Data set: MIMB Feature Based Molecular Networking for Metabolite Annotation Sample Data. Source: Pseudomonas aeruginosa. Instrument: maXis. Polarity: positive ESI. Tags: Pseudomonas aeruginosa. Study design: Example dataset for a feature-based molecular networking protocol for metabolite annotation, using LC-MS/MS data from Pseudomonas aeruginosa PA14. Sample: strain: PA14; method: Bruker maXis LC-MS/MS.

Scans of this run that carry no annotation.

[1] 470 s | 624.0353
393.972   3; 477.990   4; 540.007   11; 558.019   4; 622.029   100

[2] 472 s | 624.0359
475.993   3; 477.988   4; 540.006   14; 558.017   4; 622.029   100

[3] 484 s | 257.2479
98.977   8; 130.064   8; 146.060   17; 147.068   31; 175.062   100; 176.067   13; 186.055   9; 188.071   19; 189.075   5; 190.086   5

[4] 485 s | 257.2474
98.977   4; 130.066   5; 133.052   4; 146.061   18; 147.068   26; 175.063   100; 176.068   14; 186.056   7; 188.070   26; 189.078   4

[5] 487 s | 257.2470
83.087   4; 146.062   15; 147.068   19; 175.063   100; 175.097   4; 176.067   7; 186.058   6; 188.071   19; 189.077   3; 200.071   3

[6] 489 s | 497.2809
255.234   18; 283.263   12; 284.261   10; 307.111   12; 340.986   10; 364.176   16; 381.229   11; 441.222   24; 442.213   16; 497.283   100

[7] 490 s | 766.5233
227.129   19; 339.252   21; 367.288   56; 423.350   37; 437.363   23; 467.418   22; 495.406   100; 496.405   53; 511.402   34; 618.417   32

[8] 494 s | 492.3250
251.046   28; 252.052   6; 307.109   57; 308.114   12; 363.171   100; 364.176   28; 419.234   34; 420.239   12; 441.217   8; 475.300   6

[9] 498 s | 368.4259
95.087   2; 101.951   2; 121.078   2; 124.089   2; 150.975   2; 191.064   2; 268.263   5; 324.328   10; 325.330   9; 368.426   100

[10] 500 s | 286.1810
146.060   24; 147.069   18; 174.057   8; 175.063   100; 176.066   18; 186.055   79; 187.059   7; 188.070   20; 189.078   12; 286.181   26

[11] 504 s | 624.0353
393.972   4; 475.994   4; 477.990   5; 540.007   12; 558.017   4; 622.030   100; 624.033   3

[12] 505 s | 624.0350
393.973   3; 477.991   4; 540.005   12; 558.016   4; 622.029   100

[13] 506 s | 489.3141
251.049   26; 265.062   32; 307.111   100; 321.125   32; 363.173   94; 364.175   19; 377.191   67; 378.191   32; 419.232   35; 433.261   13

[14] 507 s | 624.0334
477.991   4; 540.006   11; 558.016   5; 622.029   100

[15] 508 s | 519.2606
85.102   4; 87.047   8; 120.990   4; 216.923   4; 231.073   4; 266.968   4; 307.116   4; 329.279   4; 333.170   4; 519.260   100

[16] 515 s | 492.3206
133.085   8; 147.998   8; 252.047   8; 307.112   80; 308.112   17; 363.170   100; 364.178   36; 419.234   45; 420.238   15; 441.218   13

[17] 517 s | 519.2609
64.977   7; 107.049   20; 231.119   8; 251.052   10; 322.852   6; 351.138   5; 363.171   10; 414.023   6; 421.036   5; 519.263   100

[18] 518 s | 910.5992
83.086   5; 95.087   4; 162.076   71; 163.081   4; 313.273   15; 339.287   10; 577.519   100; 578.522   53; 579.530   10; 910.604   4

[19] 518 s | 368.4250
121.064   4; 121.104   2; 177.023   2; 186.044   3; 222.902   2; 240.232   4; 268.263   4; 324.327   27; 325.333   4; 368.425   100

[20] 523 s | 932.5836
195.003   54; 196.005   5; 356.071   100; 357.077   7; 358.077   6; 365.100   3; 577.516   5; 771.507   11; 772.521   6; 932.593   14

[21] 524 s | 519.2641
71.088   5; 135.003   6; 199.131   4; 217.095   4; 251.050   7; 363.168   4; 515.387   4; 516.373   6; 517.371   4; 519.263   100

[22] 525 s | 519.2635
89.067   4; 157.104   6; 215.037   4; 223.062   4; 225.061   8; 296.855   4; 363.174   6; 475.297   4; 517.367   10; 519.262   100

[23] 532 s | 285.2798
146.061   20; 147.068   16; 159.065   12; 174.056   9; 175.062   100; 176.066   20; 186.054   62; 188.071   20; 200.070   13; 202.085   10

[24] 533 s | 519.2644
81.076   5; 218.105   3; 251.047   4; 268.277   4; 363.174   10; 419.244   4; 433.254   3; 461.251   3; 515.225   4; 519.260   100

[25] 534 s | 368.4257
60.083   4; 109.104   3; 157.081   3; 203.055   2; 212.078   2; 268.261   3; 311.313   2; 324.328   20; 325.331   6; 368.425   100

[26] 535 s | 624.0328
393.970   3; 477.988   5; 540.008   11; 558.017   5; 622.029   100

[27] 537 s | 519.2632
89.065   7; 130.087   6; 184.895   5; 247.024   4; 307.107   5; 363.169   11; 364.177   6; 517.234   4; 517.262   6; 519.263   100

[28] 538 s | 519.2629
135.004   13; 148.970   7; 184.886   20; 194.089   6; 307.113   7; 344.165   7; 363.160   7; 365.110   8; 381.335   6; 519.262   100

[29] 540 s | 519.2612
135.006   5; 163.157   5; 179.069   5; 310.112   5; 317.205   8; 365.108   6; 421.795   5; 435.866   5; 517.355   9; 519.262   100

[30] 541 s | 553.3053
135.013   5; 223.067   8; 283.263   7; 363.257   5; 378.195   7; 413.272   6; 550.627   85; 551.386   5; 551.635   29; 553.304   100

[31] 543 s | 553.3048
135.008   4; 204.103   4; 231.056   5; 281.049   6; 283.271   6; 346.169   5; 413.270   12; 550.631   100; 551.630   46; 553.311   51

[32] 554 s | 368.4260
60.084   4; 138.067   3; 142.943   2; 161.016   3; 184.891   3; 203.052   3; 324.326   49; 325.329   12; 329.246   3; 368.425   100

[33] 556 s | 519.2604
111.046   7; 129.058   4; 133.087   4; 135.003   6; 184.891   6; 251.044   6; 279.203   4; 363.165   4; 517.364   5; 519.262   100

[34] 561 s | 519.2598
135.001   7; 146.115   6; 150.981   7; 162.042   7; 184.888   11; 260.162   7; 282.052   7; 307.116   8; 469.263   7; 519.261   100

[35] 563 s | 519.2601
107.967   5; 141.093   4; 167.010   5; 184.894   5; 253.261   4; 296.899   5; 419.236   5; 515.394   8; 517.424   4; 519.261   100

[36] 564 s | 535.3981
223.131   30; 224.132   11; 281.294   21; 282.278   99; 283.284   13; 299.305   24; 313.274   13; 419.236   12; 497.280   27; 535.397   100

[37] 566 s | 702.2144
223.065   62; 224.066   27; 268.002   26; 281.052   30; 341.019   70; 342.021   24; 355.070   100; 356.072   35; 357.069   43; 371.103   27

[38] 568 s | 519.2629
133.088   5; 149.133   3; 172.106   3; 184.890   6; 301.175   3; 363.175   3; 402.189   4; 437.218   3; 517.386   3; 519.262   100

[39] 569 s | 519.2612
157.087   4; 158.049   2; 252.042   2; 312.837   2; 416.860   3; 515.386   4; 516.392   3; 517.338   3; 517.371   5; 519.262   100

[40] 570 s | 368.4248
60.083   3; 101.061   2; 149.101   2; 203.054   3; 242.845   3; 268.268   4; 283.267   2; 324.327   39; 325.328   9; 368.428   100

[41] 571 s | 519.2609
93.070   3; 106.956   3; 125.064   3; 135.003   3; 187.117   2; 327.250   3; 441.358   3; 517.224   3; 517.373   3; 519.262   100

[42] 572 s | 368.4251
85.100   3; 139.116   2; 170.952   2; 184.891   2; 189.126   2; 237.073   2; 268.266   2; 324.328   25; 325.328   12; 368.426   100

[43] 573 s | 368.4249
60.082   3; 81.071   5; 184.887   3; 202.064   2; 237.115   3; 268.267   4; 324.326   25; 325.332   8; 365.176   3; 368.425   100

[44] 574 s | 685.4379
123.117   11; 135.004   9; 167.022   8; 239.235   9; 513.353   9; 519.270   9; 549.500   16; 665.463   8; 683.448   8; 685.438   100

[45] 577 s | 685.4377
185.126   10; 227.124   16; 227.199   9; 283.266   12; 355.071   9; 495.272   7; 519.266   11; 549.489   18; 608.403   9; 685.436   100

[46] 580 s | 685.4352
115.078   6; 140.068   5; 149.135   7; 215.127   7; 311.296   5; 495.265   5; 549.488   8; 550.489   8; 552.332   8; 685.436   100

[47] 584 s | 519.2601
121.103   2; 124.087   4; 162.909   2; 238.046   2; 263.162   2; 307.104   2; 324.165   2; 504.228   2; 517.367   2; 519.262   100

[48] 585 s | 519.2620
135.003   4; 175.039   2; 184.893   2; 185.151   2; 249.109   2; 437.254   2; 516.401   2; 517.373   5; 517.440   2; 519.261   100

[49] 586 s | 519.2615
184.887   3; 263.903   1; 298.355   2; 365.161   1; 375.806   1; 515.371   1; 515.394   2; 516.396   2; 517.374   2; 519.261   100

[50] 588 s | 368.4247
71.087   2; 85.102   1; 105.000   2; 127.111   1; 135.003   1; 157.087   2; 184.886   1; 324.327   31; 325.329   6; 368.425   100

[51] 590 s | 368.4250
71.086   3; 76.999   1; 85.104   3; 104.993   1; 135.001   3; 324.326   30; 325.329   14; 326.338   2; 365.229   1; 368.425   100

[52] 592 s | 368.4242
60.082   2; 71.091   2; 85.102   3; 95.089   2; 114.095   2; 135.004   2; 299.163   2; 324.325   32; 325.331   13; 368.425   100

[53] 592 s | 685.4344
139.075   5; 275.093   4; 298.276   4; 496.277   5; 520.259   5; 552.336   12; 552.377   4; 553.328   4; 647.428   4; 685.434   100

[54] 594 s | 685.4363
135.013   5; 309.277   5; 324.160   5; 329.018   5; 515.375   4; 519.264   6; 552.331   11; 608.390   9; 664.461   6; 685.437   100

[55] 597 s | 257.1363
106.046   7; 115.055   7; 146.061   22; 147.068   32; 175.064   100; 176.067   17; 183.092   7; 186.054   15; 188.070   27; 189.080   14

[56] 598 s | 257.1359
133.101   4; 146.060   6; 147.067   11; 173.092   4; 175.062   100; 176.068   12; 186.053   7; 188.071   17; 189.078   6; 198.130   7

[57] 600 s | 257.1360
146.063   10; 147.067   15; 148.076   5; 156.085   6; 175.063   100; 176.068   6; 186.052   7; 188.071   18; 189.077   10; 200.066   6

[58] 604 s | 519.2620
111.083   1; 153.106   1; 251.139   1; 296.803   1; 341.211   1; 515.390   2; 516.390   1; 517.314   1; 517.372   5; 519.260   100

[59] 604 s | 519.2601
90.098   2; 133.087   2; 153.142   1; 270.324   2; 298.351   2; 437.239   1; 515.387   1; 517.291   2; 517.357   3; 519.260   100

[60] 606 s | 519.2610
268.302   1; 303.161   1; 350.135   2; 461.356   1; 487.820   1; 515.385   1; 517.225   2; 517.341   3; 517.370   3; 519.261   100

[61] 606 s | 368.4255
80.951   2; 91.055   1; 97.103   1; 162.052   1; 241.070   1; 297.218   1; 324.324   26; 325.332   8; 366.142   2; 368.424   100

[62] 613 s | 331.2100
90.977   9; 91.055   17; 97.103   8; 126.100   7; 151.078   8; 203.103   8; 226.162   8; 240.270   17; 327.380   18; 331.209   100

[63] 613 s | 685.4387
133.088   7; 187.104   6; 207.030   6; 223.059   8; 282.054   7; 355.076   8; 608.392   9; 683.413   6; 683.544   7; 685.437   100

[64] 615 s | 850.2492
223.063   18; 266.999   26; 281.054   33; 285.010   14; 299.061   27; 341.020   24; 342.022   16; 355.070   100; 356.072   25; 429.091   18

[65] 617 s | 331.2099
86.063   6; 91.055   11; 135.002   8; 159.092   9; 234.165   6; 240.274   9; 327.387   15; 329.193   11; 329.230   13; 331.210   100

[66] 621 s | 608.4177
523.905   2; 525.896   10; 526.899   5; 527.897   2; 529.889   2; 543.910   3; 604.453   3; 605.416   2; 606.435   3; 608.419   100

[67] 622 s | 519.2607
102.065   3; 270.316   5; 298.347   4; 515.357   3; 515.396   4; 516.386   3; 517.231   3; 517.337   4; 517.374   8; 519.260   100

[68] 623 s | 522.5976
87.049   2; 89.059   1; 270.316   1; 297.190   1; 298.350   1; 323.153   1; 519.262   31; 519.381   2; 520.263   15; 522.596   100

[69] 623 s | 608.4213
525.899   46; 526.900   37; 527.890   22; 529.894   15; 530.901   10; 543.910   20; 544.914   16; 605.415   12; 606.411   10; 608.420   100

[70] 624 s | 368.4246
58.069   2; 83.086   1; 96.926   2; 97.104   1; 135.004   1; 142.941   1; 157.088   1; 324.327   20; 325.329   4; 368.424   100

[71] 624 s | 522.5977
133.087   1; 172.979   1; 229.143   1; 270.320   2; 298.350   4; 335.181   1; 519.263   27; 519.326   1; 520.266   11; 522.598   100

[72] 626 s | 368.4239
85.102   2; 93.072   3; 135.001   3; 148.089   2; 268.266   1; 324.326   25; 325.327   10; 327.199   1; 366.143   2; 368.423   100

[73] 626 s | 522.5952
87.049   1; 178.116   1; 227.201   2; 270.313   3; 298.347   2; 519.261   22; 519.345   1; 520.262   6; 520.386   1; 522.596   100

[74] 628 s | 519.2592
107.070   3; 124.091   3; 253.104   3; 270.314   9; 371.156   3; 447.301   3; 515.380   3; 516.400   4; 517.372   8; 519.258   100

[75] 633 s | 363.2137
91.054   15; 119.086   14; 147.125   11; 170.186   9; 174.103   9; 182.996   9; 297.168   11; 361.166   12; 361.204   16; 363.215   100

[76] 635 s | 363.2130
91.055   18; 135.004   20; 140.081   9; 147.087   16; 154.006   9; 163.074   18; 165.052   9; 268.296   13; 361.376   14; 363.215   100

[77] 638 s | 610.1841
73.048   18; 147.066   29; 221.084   42; 267.000   36; 281.050   35; 285.008   18; 355.070   100; 356.069   33; 357.069   23; 400.985   18

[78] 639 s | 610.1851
73.048   24; 147.066   64; 221.082   54; 266.999   27; 281.052   47; 299.063   25; 355.071   100; 525.897   52; 526.899   28; 608.419   30

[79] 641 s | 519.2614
87.043   2; 136.005   2; 270.316   7; 275.130   4; 447.309   2; 503.391   3; 503.529   3; 517.225   3; 517.358   7; 519.260   100

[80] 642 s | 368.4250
71.086   2; 150.978   1; 157.084   1; 161.068   1; 271.115   1; 324.325   27; 325.328   8; 326.332   2; 365.136   1; 368.424   100

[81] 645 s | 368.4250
60.084   4; 96.020   1; 101.062   3; 109.099   2; 135.005   3; 222.077   1; 283.261   2; 324.327   34; 325.332   4; 368.425   100

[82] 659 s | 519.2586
135.003   4; 217.106   2; 232.986   3; 255.055   2; 381.156   2; 507.610   2; 515.388   5; 517.230   2; 517.366   12; 519.259   100

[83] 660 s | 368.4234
60.083   2; 71.085   1; 85.102   2; 116.142   1; 135.003   3; 157.083   1; 251.128   1; 324.326   33; 325.328   6; 368.424   100

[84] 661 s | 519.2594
150.977   4; 177.090   3; 295.152   5; 372.160   3; 515.390   4; 516.396   3; 517.278   3; 517.341   3; 517.373   9; 519.259   100

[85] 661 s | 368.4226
60.084   2; 80.952   1; 85.101   1; 135.003   2; 215.125   1; 231.083   2; 324.324   35; 325.325   10; 326.334   2; 368.423   100

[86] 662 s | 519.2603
163.073   2; 200.053   2; 209.109   2; 270.310   3; 297.092   2; 515.389   3; 516.411   5; 517.226   2; 517.372   11; 519.259   100

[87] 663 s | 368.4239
60.081   2; 61.090   1; 71.085   1; 86.100   4; 109.102   2; 135.001   2; 324.325   30; 325.329   13; 326.333   2; 368.424   100

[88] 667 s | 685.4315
147.064   9; 221.084   9; 266.996   9; 281.052   5; 341.017   14; 342.016   14; 355.072   9; 429.087   6; 552.329   6; 685.431   100

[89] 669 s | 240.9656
90.977   60; 104.991   100; 107.967   28; 157.084   94; 160.092   23; 163.004   26; 171.097   24; 172.981   33; 175.034   25; 239.128   25

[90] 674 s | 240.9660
90.978   64; 104.992   100; 157.092   19; 158.089   21; 158.963   33; 160.046   18; 171.098   41; 175.034   63; 177.090   21; 226.096   18

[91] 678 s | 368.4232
87.978   1; 97.101   1; 135.004   1; 165.096   1; 186.993   1; 287.900   1; 324.326   26; 325.331   6; 326.332   1; 368.423   100

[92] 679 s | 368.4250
60.082   1; 77.040   1; 85.103   2; 135.003   2; 166.979   1; 283.017   1; 305.130   1; 324.325   26; 325.327   14; 368.424   100

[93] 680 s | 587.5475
191.010   1; 423.864   2; 519.263   12; 520.262   3; 521.376   1; 525.896   4; 583.895   1; 585.372   2; 585.528   2; 587.547   100

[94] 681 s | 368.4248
60.082   3; 85.102   1; 96.089   1; 104.996   1; 135.002   2; 283.263   1; 324.326   25; 325.329   4; 326.332   2; 368.424   100

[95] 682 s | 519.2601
121.066   3; 135.002   6; 176.988   2; 215.125   3; 298.347   3; 457.318   3; 515.387   4; 515.459   2; 517.356   5; 519.261   100

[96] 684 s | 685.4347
186.994   3; 496.271   4; 497.277   4; 519.264   3; 553.329   5; 608.397   3; 615.498   3; 665.451   3; 683.514   8; 685.437   100

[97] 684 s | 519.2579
124.086   4; 135.008   3; 270.317   3; 298.346   3; 515.399   5; 516.389   3; 516.419   5; 517.341   3; 517.374   10; 519.260   100

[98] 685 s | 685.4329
124.092   5; 147.071   5; 225.045   3; 374.240   4; 441.209   7; 521.281   4; 535.231   4; 664.441   4; 665.471   4; 685.433   100

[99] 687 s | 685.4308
81.071   3; 215.128   4; 281.249   6; 496.270   5; 519.273   4; 535.233   4; 551.330   4; 608.395   3; 666.447   4; 685.431   100

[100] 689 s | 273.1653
88.075   11; 97.063   9; 104.995   9; 131.087   10; 135.001   37; 140.082   9; 149.078   10; 155.083   12; 233.132   14; 273.165   100

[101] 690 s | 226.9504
90.977   95; 132.961   17; 148.089   25; 157.083   100; 158.019   13; 161.019   34; 180.178   14; 186.101   15; 190.097   20; 212.241   27

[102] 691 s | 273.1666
64.983   6; 90.977   6; 102.092   12; 104.995   8; 135.002   20; 163.003   8; 191.086   8; 270.223   9; 271.149   6; 273.167   100

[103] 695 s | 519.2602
124.089   4; 135.004   8; 161.022   3; 189.968   2; 202.009   2; 216.098   2; 437.194   2; 516.382   4; 517.366   4; 519.258   100

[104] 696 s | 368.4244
71.087   1; 85.104   1; 86.098   1; 95.087   1; 99.115   2; 135.003   4; 324.325   27; 325.326   9; 365.390   1; 368.424   100

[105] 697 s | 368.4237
69.071   1; 85.102   2; 86.099   1; 135.000   2; 150.976   1; 167.001   1; 324.324   29; 325.331   10; 326.330   1; 368.424   100

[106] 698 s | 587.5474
150.975   2; 519.261   14; 520.264   6; 525.900   3; 526.906   2; 529.893   3; 584.393   2; 585.278   4; 585.535   3; 587.546   100

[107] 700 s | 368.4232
60.083   2; 104.993   1; 135.004   4; 137.133   2; 157.093   1; 162.895   1; 268.269   1; 324.326   28; 325.327   11; 368.423   100

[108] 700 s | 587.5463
96.924   2; 165.088   2; 297.919   2; 323.155   2; 519.261   15; 520.258   5; 525.895   6; 526.891   5; 527.895   2; 587.546   100

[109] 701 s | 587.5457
85.105   2; 172.980   2; 314.928   2; 511.880   2; 519.255   12; 520.270   4; 525.896   3; 526.901   2; 529.895   3; 587.547   100

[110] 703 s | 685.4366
135.003   3; 217.105   4; 439.204   3; 496.272   3; 552.331   3; 603.399   3; 608.393   3; 664.467   3; 683.433   4; 685.437   100

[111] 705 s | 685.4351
131.069   3; 495.264   4; 496.266   3; 497.276   6; 519.272   3; 552.330   6; 608.398   5; 681.559   3; 682.564   5; 685.435   100

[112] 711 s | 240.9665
90.976   80; 104.992   100; 107.968   19; 156.990   13; 157.082   55; 158.963   27; 162.996   12; 172.977   30; 174.012   11; 237.156   13

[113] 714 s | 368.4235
60.084   1; 95.087   1; 126.101   1; 135.003   4; 157.094   1; 173.987   2; 299.123   2; 324.325   32; 325.329   11; 368.423   100

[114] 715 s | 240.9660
87.047   20; 90.977   100; 104.992   88; 157.084   47; 158.959   20; 161.019   26; 171.099   43; 172.980   27; 175.034   35; 238.161   21

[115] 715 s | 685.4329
341.014   5; 496.264   5; 497.272   4; 552.326   4; 553.330   5; 618.518   3; 664.442   6; 681.420   4; 683.409   8; 685.432   100

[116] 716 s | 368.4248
85.101   1; 96.080   1; 109.077   1; 135.003   2; 148.964   1; 150.987   1; 257.138   1; 324.326   26; 325.328   11; 368.425   100

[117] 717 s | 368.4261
57.075   1; 71.089   1; 83.087   1; 135.004   3; 150.979   1; 203.059   1; 283.268   2; 324.327   33; 325.331   15; 368.426   100

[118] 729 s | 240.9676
90.977   84; 104.994   100; 142.165   14; 145.088   14; 157.084   35; 161.018   14; 171.097   25; 173.079   17; 176.065   30; 226.216   16
